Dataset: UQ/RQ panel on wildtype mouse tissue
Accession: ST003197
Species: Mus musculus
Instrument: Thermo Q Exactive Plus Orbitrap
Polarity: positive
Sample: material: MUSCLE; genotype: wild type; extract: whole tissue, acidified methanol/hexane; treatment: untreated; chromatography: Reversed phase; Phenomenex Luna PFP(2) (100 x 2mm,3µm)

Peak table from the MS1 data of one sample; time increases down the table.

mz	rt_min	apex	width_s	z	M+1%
872.759	8.72	3.1e4	1	-	-
843.722	8.72	2.7e4	2	-	-
783.605	8.72	2.5e4	1	-	-
797.655	8.72	2.4e4	1	-	-
967.705	8.72	2.7e4	2	-	-
930.681	8.72	2.3e4	1	-	-
658.516	8.72	2.1e4	2	-	-
965.720	8.72	1.9e4	1	-	-
679.478	8.72	2.7e4	4	-	-
771.623	8.72	2.2e4	2	-	-
948.693	8.72	2.0e4	1	-	-
903.660	8.73	3.7e4	2	-	-
837.607	8.73	3.1e4	2	-	-
880.644	8.73	3.0e4	3	-	-
950.672	8.73	2.8e4	2	-	-
675.496	8.73	2.3e4	1	-	-
818.594	8.73	2.0e4	6	-	-
753.502	8.73	2.2e4	3	-	-
737.534	8.73	2.1e4	1	-	-
961.729	8.74	2.2e4	1	-	-
639.424	8.74	3.2e4	5	-	-
677.486	8.74	2.9e4	1	-	-
956.735	8.74	2.1e4	8	-	-
796.535	8.74	1.9e4	8	-	-
947.705	8.75	4.6e4	2	-	-
872.749	8.75	4.5e4	7	-	-
701.400	8.75	4.3e4	2	-	-
619.438	8.75	4.0e4	13	-	-
811.574	8.75	3.4e4	1	-	-
814.638	8.75	3.3e4	3	1	77
616.626	8.75	3.2e4	3	-	-
829.619	8.75	3.2e4	8	-	-
658.509	8.75	3.1e4	7	-	-
747.526	8.75	3.1e4	11	-	-
611.353	8.75	3.1e4	44	-	-
645.458	8.75	3.0e4	5	-	-
771.605	8.75	2.9e4	3	-	-
864.642	8.75	2.9e4	1	-	-
874.801	8.75	2.8e4	1	-	-
789.600	8.75	2.8e4	5	-	-
812.637	8.75	2.5e4	3	-	-
729.533	8.75	2.5e4	8	-	-
774.431	8.75	2.4e4	3	-	-
751.507	8.75	2.4e4	2	-	-
877.738	8.75	2.3e4	2	1	73
707.481	8.75	2.3e4	9	-	-
629.620	8.75	2.3e4	4	-	-
973.741	8.75	2.3e4	5	1	64
643.370	8.75	2.3e4	3	-	-
838.618	8.75	2.1e4	2	-	-
900.777	8.75	2.0e4	1	-	-
772.622	8.75	2.0e4	7	-	-
792.551	8.75	1.9e4	2	-	-
674.506	8.75	1.9e4	2	-	-
627.388	8.75	1.9e4	2	-	-
903.645	8.75	3.7e4	3	-	-
760.586	8.75	2.8e4	3	-	-
746.554	8.75	1.9e4	3	-	-
949.681	8.75	4.0e4	3	1	65
901.681	8.75	3.0e4	6	-	-
748.542	8.75	2.0e4	8	-	-
673.486	8.76	3.8e4	3	-	-
798.663	8.76	2.9e4	1	-	-
793.561	8.76	2.7e4	2	-	-
643.354	8.76	2.2e4	3	-	-
674.500	8.76	2.1e4	2	-	-
705.506	8.76	2.0e4	3	-	-
880.641	8.76	3.0e4	4	-	-
672.533	8.76	2.0e4	3	-	-
879.613	8.76	4.6e4	2	-	-
639.410	8.76	2.9e4	3	-	-
853.611	8.76	2.1e4	1	-	-
635.462	8.76	2.1e4	1	-	-
716.548	8.76	1.9e4	1	-	-
900.687	8.77	2.3e4	5	-	-
955.718	8.77	2.0e4	1	-	-
928.715	8.77	4.0e4	6	-	-
701.413	8.77	3.9e4	2	1	55
890.650	8.77	3.7e4	3	-	-
847.629	8.77	2.9e4	4	-	-
879.754	8.77	2.6e4	6	-	-
838.611	8.77	2.3e4	1	-	-
902.680	8.77	2.3e4	4	-	-
877.759	8.77	2.2e4	1	-	-
899.751	8.77	4.7e4	2	-	-
843.693	8.77	3.0e4	1	-	-
879.644	8.78	4.2e4	1	-	-
947.719	8.79	4.6e4	3	1	61
649.449	8.79	4.3e4	13	-	-
903.651	8.79	4.2e4	1	-	-
701.400	8.79	4.2e4	2	-	-
811.582	8.79	4.2e4	3	-	-
890.663	8.79	3.9e4	2	-	-
793.568	8.79	3.6e4	10	-	-
952.711	8.79	3.6e4	2	-	-
861.611	8.79	3.6e4	4	-	-
955.726	8.79	3.6e4	5	-	-
961.717	8.79	3.6e4	12	-	-
770.623	8.79	3.4e4	16	-	-
963.731	8.79	3.4e4	10	1	64
